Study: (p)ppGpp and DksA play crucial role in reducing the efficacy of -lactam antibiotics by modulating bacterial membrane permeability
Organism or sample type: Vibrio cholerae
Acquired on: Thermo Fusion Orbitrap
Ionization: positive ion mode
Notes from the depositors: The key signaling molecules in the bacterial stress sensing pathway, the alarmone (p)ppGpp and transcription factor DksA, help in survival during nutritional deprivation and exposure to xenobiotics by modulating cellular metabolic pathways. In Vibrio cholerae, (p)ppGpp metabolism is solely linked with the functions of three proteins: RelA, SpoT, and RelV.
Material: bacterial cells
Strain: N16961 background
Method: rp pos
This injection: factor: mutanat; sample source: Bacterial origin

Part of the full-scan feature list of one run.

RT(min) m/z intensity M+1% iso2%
10.27 366.373 9.3e3 - -
10.27 560.471 7.9e3 - -
10.30 195.174 3.0e4 - -
10.30 529.881 2.7e4 66 -
10.30 315.195 2.7e4 - -
10.30 411.094 2.5e4 - -
10.30 389.112 2.2e4 - -
10.30 532.358 1.7e4 - -
10.30 245.051 1.6e4 - -
10.30 527.403 1.4e4 - -
10.30 794.518 1.2e4 - -
10.30 372.728 1.0e4 - -
10.33 710.497 2.7e4 - -
10.33 177.164 2.1e4 - -
10.33 289.216 1.4e4 - -
10.33 729.487 1.4e4 - -
10.33 732.554 1.3e4 - -
10.33 565.567 1.2e4 - -
10.33 291.194 1.1e4 - -
10.33 325.177 9.6e3 - -
10.33 540.265 9.0e3 - -
10.36 507.868 3.0e4 68 -
10.36 401.167 2.8e4 - -
10.36 495.441 2.7e4 - -
10.36 510.345 2.0e4 - -
10.36 295.225 2.0e4 - -
10.36 357.261 1.9e4 - -
10.36 313.235 1.6e4 - -
10.36 505.390 1.5e4 - -
10.36 385.189 1.4e4 - -
10.36 124.039 8.4e3 - -
10.38 485.854 2.3e4 47 -
10.38 401.287 2.3e4 - -
10.38 797.531 2.1e4 52 -
10.38 739.531 2.1e4 - -
10.38 445.314 2.1e4 - -
10.38 475.297 2.0e4 - -
10.38 275.237 1.9e4 - -
10.38 484.384 1.9e4 - -
10.38 775.549 1.8e4 - -
10.38 612.593 1.7e4 - -
10.38 489.340 1.5e4 - -
10.38 440.358 1.3e4 - -
10.38 665.533 1.3e4 - -
10.41 728.484 2.6e4 - -
10.41 572.437 2.1e4 - -
10.41 401.410 2.0e4 - -
10.41 528.411 1.8e4 - -
10.41 689.438 1.7e4 - -
10.41 533.366 1.6e4 - -
10.44 395.240 3.2e4 - -
10.44 587.544 2.7e4 - -
10.44 390.285 2.0e4 - -
10.44 277.217 1.6e4 - -
10.44 354.373 1.4e4 - -
10.44 444.405 1.3e4 - -
10.44 467.277 1.1e4 - -
10.44 163.039 1.0e4 - -
10.44 801.437 9.8e3 - -
10.44 403.128 9.6e3 - -
10.47 449.360 3.3e4 - -
10.47 767.539 2.6e4 - -
10.47 714.506 2.5e4 59 -
10.47 463.841 2.1e4 - -
10.47 282.279 2.0e4 - -
10.47 785.463 1.4e4 - -
10.47 399.395 1.4e4 - -
10.47 480.309 1.3e4 - -
10.47 339.290 1.3e4 - -
10.47 673.480 1.3e4 - -
10.47 553.510 1.1e4 - -
10.47 334.298 1.0e4 - -
10.47 757.432 9.5e3 - -
10.50 791.481 1.6e4 - -
10.50 507.270 1.3e4 - -
10.50 269.211 1.2e4 - -
10.50 257.136 1.1e4 - -
10.50 645.449 1.1e4 - -
10.50 604.538 1.1e4 - -
10.50 421.329 1.0e4 - -
10.50 496.445 1.0e4 - -
10.50 247.227 9.9e3 - -
10.50 643.527 7.5e3 - -
10.50 155.107 6.9e3 - -
10.53 253.214 3.1e4 - -
10.53 354.409 2.8e4 - -
10.53 391.754 2.4e4 47 -
10.53 328.321 2.3e4 - -
10.53 337.235 2.2e4 - -
10.53 485.288 1.6e4 - -
10.53 414.431 1.5e4 - -
10.53 652.454 1.2e4 - -
10.53 399.347 8.8e3 - -
10.53 94.065 8.2e3 - -
10.56 513.643 3.2e4 - -
10.56 493.314 3.0e4 - -
10.56 517.421 2.5e4 - -
10.56 767.687 2.4e4 - -
10.56 457.436 2.4e4 - -
10.56 449.287 2.0e4 - -
10.56 471.416 1.6e4 - -
10.56 422.303 1.5e4 - -
10.56 383.765 1.1e4 - -
10.56 369.352 7.4e3 - -
10.59 360.324 2.9e4 - -
10.59 287.201 2.5e4 - -
10.59 281.048 1.2e4 - -
10.59 587.465 1.0e4 - -
10.59 638.572 9.4e3 - -
10.59 74.060 8.4e3 - -
10.59 202.033 8.2e3 - -
10.62 319.224 3.3e4 - -
10.62 341.200 3.2e4 - -
10.62 603.535 2.7e4 - -
10.62 563.265 2.3e4 - -
10.62 732.518 2.2e4 59 -
10.62 758.569 2.0e4 55 -
10.62 417.216 1.9e4 - -
10.62 559.517 1.7e4 - -
10.62 399.205 1.5e4 - -
10.62 431.231 1.4e4 - -
10.62 745.499 1.2e4 73 -
10.62 721.577 1.1e4 - -
10.62 692.523 1.1e4 - -
10.62 582.510 1.0e4 - -
10.62 383.314 9.5e3 - -
10.65 330.210 3.1e4 - -
10.65 413.266 2.1e4 - -
10.65 447.251 2.0e4 - -
10.65 563.465 1.9e4 - -
10.65 792.575 1.8e4 52 -
10.65 767.562 1.8e4 - -
10.65 369.231 1.4e4 - -
10.65 786.435 1.3e4 - -
10.65 563.503 1.3e4 - -
10.65 558.509 1.3e4 - -
10.65 353.266 1.2e4 - -
10.65 772.615 1.0e4 - -
10.68 292.285 3.3e4 - -
10.68 553.390 3.0e4 40 -
10.68 558.463 2.0e4 - -
10.68 514.651 1.7e4 - -
10.68 824.522 1.4e4 - -
10.68 429.162 1.2e4 - -
10.68 205.195 1.1e4 - -
10.68 728.588 1.0e4 - -
10.71 312.326 2.9e4 - -
10.71 383.157 1.5e4 - -
10.71 120.980 7.9e3 - -
10.74 693.455 1.6e4 - -
10.74 708.455 1.4e4 - -
10.74 194.118 6.5e3 - -
10.77 359.709 3.3e4 - -
10.77 675.475 1.9e4 86 -
10.77 336.311 1.6e4 - -
10.77 323.219 1.5e4 - -
10.80 303.232 3.2e4 - -
10.80 691.451 2.1e4 82 -
10.80 764.417 1.7e4 - -
10.80 702.449 1.1e4 - -
10.80 314.277 1.0e4 - -
10.80 748.442 9.6e3 - -
10.80 788.416 9.3e3 - -
10.80 722.168 8.8e3 - -
10.83 687.979 2.8e4 - -
10.83 715.953 1.2e4 - -
10.83 351.251 7.9e3 - -
10.83 596.510 6.8e3 - -
10.86 200.201 2.6e4 - -
10.86 699.474 1.8e4 80 -
10.86 360.211 1.5e4 - -
10.86 664.693 1.5e4 - -
10.86 328.321 9.0e3 - -
10.86 169.081 7.6e3 - -
10.86 237.221 6.5e3 - -
10.89 282.279 3.1e4 - -
10.89 371.709 3.1e4 44 -
10.89 771.487 3.1e4 - -
10.89 414.321 2.8e4 - -
10.89 573.400 2.5e4 - -
10.89 810.557 1.9e4 55 -
10.89 350.267 1.9e4 - -
10.89 460.800 1.8e4 - -
10.89 669.068 1.7e4 - -
10.89 482.813 1.7e4 - -
10.89 659.962 1.7e4 - -
10.89 441.321 1.6e4 - -
10.89 683.716 1.6e4 - -
10.89 504.826 1.6e4 - -
10.89 693.318 1.5e4 - -
10.89 664.282 1.5e4 - -
10.89 664.708 1.4e4 - -
10.89 688.719 1.3e4 - -
10.89 504.321 1.0e4 - -
10.89 660.956 6.2e3 - -
10.92 360.249 2.5e4 - -
10.92 529.373 2.2e4 - -
10.92 485.347 1.9e4 - -
10.92 617.427 1.7e4 - -
10.92 352.739 1.7e4 69 -
10.92 688.271 1.2e4 - -
10.92 340.394 1.0e4 - -
10.92 140.952 6.3e3 - -
10.95 608.429 2.3e4 - -
10.95 487.324 1.1e4 - -
10.95 343.734 8.0e3 - -
10.95 195.088 7.2e3 - -
10.98 445.171 1.8e4 - -
11.01 450.319 3.3e4 - -
11.01 300.290 2.5e4 - -
11.01 429.198 2.5e4 - -
11.01 376.174 2.2e4 - -
11.01 186.004 2.2e4 - -
11.01 344.226 1.3e4 - -
11.01 431.231 1.0e4 - -
11.01 415.183 8.9e3 - -
11.01 413.221 8.1e3 - -
11.01 950.646 7.3e3 - -
11.04 342.726 2.2e4 46 -
11.04 682.456 1.4e4 75 -
11.04 527.659 1.4e4 - -
11.04 358.701 1.2e4 - -
11.04 259.066 1.2e4 - -
11.04 273.221 1.1e4 - -
11.04 447.171 9.3e3 - -
11.04 383.352 7.3e3 - -
11.07 242.248 1.5e4 - -
11.07 397.172 1.4e4 - -
11.07 382.441 1.4e4 - -
11.07 669.447 6.1e3 - -
11.07 565.567 6.1e3 - -
11.10 752.521 2.8e4 41 -
11.10 235.206 2.7e4 - -
11.10 647.465 1.9e4 60 -
11.10 567.499 1.8e4 - -
11.10 723.500 1.6e4 - -
11.10 384.746 1.5e4 - -
11.10 722.167 1.1e4 - -
11.10 795.513 9.4e3 - -
11.10 995.672 9.1e3 - -
11.10 792.575 8.4e3 - -
11.10 984.666 8.2e3 - -
11.10 772.517 7.0e3 - -
11.13 372.293 3.3e4 - -
11.13 615.496 2.9e4 40 -
11.13 369.750 2.4e4 57 -
11.13 852.747 1.7e4 - -
11.13 593.514 9.5e3 - -
11.13 392.288 9.0e3 - -
11.13 125.986 7.1e3 - -
11.13 700.598 6.8e3 - -
11.16 671.495 2.8e4 - -
11.16 443.807 2.8e4 - -
11.16 422.295 2.7e4 - -
11.16 421.794 2.5e4 - -
11.16 781.528 2.2e4 - -
11.16 321.315 2.2e4 - -
11.16 298.310 2.0e4 - -
11.16 451.426 1.9e4 - -
11.16 399.781 1.9e4 - -
11.16 715.521 1.2e4 - -
11.16 385.725 1.1e4 - -
11.19 611.544 1.4e4 - -
11.19 539.391 1.3e4 - -
11.19 821.529 1.2e4 - -
11.19 998.647 8.4e3 - -
11.22 179.070 2.9e4 - -
11.22 522.356 2.4e4 - -
11.22 706.501 2.3e4 - -
11.22 560.471 1.4e4 - -
11.22 508.545 1.0e4 - -
11.22 721.832 9.1e3 - -
11.22 496.573 9.1e3 - -
11.24 283.203 2.1e4 - -
11.24 722.988 1.7e4 - -
11.24 127.112 7.1e3 - -
11.27 658.441 2.2e4 - -
11.27 483.455 2.1e4 - -
11.27 734.532 1.8e4 43 -
11.27 452.519 1.5e4 - -
11.27 386.399 1.4e4 - -
11.27 154.965 8.3e3 - -
11.27 715.000 8.3e3 - -
11.30 584.437 3.2e4 - -
11.30 545.366 2.4e4 - -
11.30 790.586 1.2e4 - -
11.30 337.707 1.2e4 - -
11.30 672.493 1.1e4 - -
11.30 707.466 8.5e3 - -
11.30 763.595 8.5e3 - -
11.30 371.327 6.2e3 - -
11.33 355.282 3.3e4 - -
11.33 496.385 3.2e4 - -
11.33 452.358 3.0e4 - -
11.33 501.340 2.6e4 - -
11.33 641.483 2.3e4 - -
11.33 751.518 2.0e4 - -
11.33 350.327 1.7e4 - -
11.33 685.509 1.3e4 - -
11.33 790.431 1.2e4 - -
11.33 747.564 1.0e4 - -
11.33 374.219 6.3e3 - -
11.36 291.196 3.2e4 - -
11.36 507.270 2.9e4 - -
11.36 717.967 2.9e4 34 -
11.36 408.332 2.5e4 - -
11.36 690.291 2.4e4 - -
11.36 582.582 2.0e4 51 -
11.36 690.718 1.9e4 - -
11.36 588.502 1.7e4 - -
11.36 357.740 1.6e4 71 -
11.36 722.488 1.1e4 - -
11.36 366.235 8.2e3 - -
11.39 378.335 3.2e4 - -
11.39 363.196 2.9e4 - -
11.39 356.316 2.5e4 - -
11.39 596.597 2.0e4 42 -
11.39 690.277 1.9e4 47 -
11.39 690.338 1.5e4 - -
11.39 285.221 1.2e4 - -
11.39 330.307 1.1e4 - -
11.39 834.549 1.0e4 - -
11.39 690.312 9.8e3 - -
11.39 172.751 9.8e3 - -
11.39 682.456 9.8e3 - -
11.39 351.251 9.6e3 - -
11.39 851.576 6.8e3 - -
11.42 690.732 2.2e4 41 -
11.42 728.464 1.5e4 58 -
11.42 354.337 1.2e4 - -
11.42 994.671 7.9e3 - -
11.42 750.733 7.7e3 - -
11.45 700.483 1.7e4 96 -
11.45 716.962 1.1e4 - -
11.45 104.963 6.7e3 - -
11.48 568.567 3.0e4 40 -
11.48 373.717 1.7e4 - -
11.48 366.727 1.1e4 - -
11.48 979.995 8.8e3 - -
11.48 758.481 7.7e3 - -
11.48 277.180 6.2e3 - -
11.51 749.516 1.9e4 - -
11.51 385.179 1.5e4 - -
11.51 383.246 1.4e4 - -
11.51 411.188 1.2e4 - -
11.51 707.507 1.1e4 - -
11.51 273.243 7.3e3 - -
11.51 130.159 6.8e3 - -
11.54 515.865 1.6e4 - -
11.54 75.044 1.2e4 - -
11.54 735.191 8.8e3 - -
11.54 427.303 7.7e3 - -
11.57 695.464 3.0e4 72 -
11.57 493.293 2.5e4 - -
11.57 275.237 2.3e4 - -
11.57 493.852 1.5e4 - -
11.57 403.738 1.3e4 - -
11.57 130.964 6.8e3 - -
11.60 533.285 2.2e4 - -
11.60 342.726 1.8e4 - -
11.60 344.262 1.2e4 - -
11.60 882.570 1.1e4 - -
11.60 721.831 9.2e3 106 -
11.60 704.486 8.3e3 - -
11.60 144.138 7.8e3 - -
11.63 610.540 3.3e4 - -
11.63 737.985 2.3e4 64 -
11.63 710.962 1.8e4 54 -
11.63 732.555 1.6e4 52 -
11.63 665.533 1.6e4 43 -
11.63 472.835 1.5e4 - -
11.63 257.136 8.9e3 - -
11.63 760.548 7.7e3 - -
11.63 319.033 6.1e3 - -
11.66 615.496 2.9e4 42 -
11.66 547.459 2.5e4 - -
11.66 723.970 2.4e4 96 -
11.66 552.414 2.2e4 - -
11.66 449.254 2.1e4 - -
11.66 774.459 2.1e4 46 -
11.66 569.514 1.7e4 - -
11.66 382.332 1.6e4 - -
11.66 565.567 1.4e4 - -
11.66 553.369 1.3e4 - -
11.66 766.557 1.2e4 - -
11.66 347.316 1.2e4 - -
11.66 102.100 1.1e4 - -
11.66 400.415 1.0e4 - -
11.66 563.465 9.2e3 - -
11.66 734.533 9.0e3 - -
11.66 664.457 8.8e3 - -
11.66 590.484 8.7e3 - -
11.66 449.360 8.2e3 - -
11.66 711.500 7.5e3 - -
11.66 643.527 6.3e3 - -
11.69 304.261 3.0e4 - -
11.69 774.527 2.4e4 37 -
11.69 749.534 1.8e4 53 -
11.69 699.595 1.5e4 43 -
11.69 694.473 1.3e4 - -
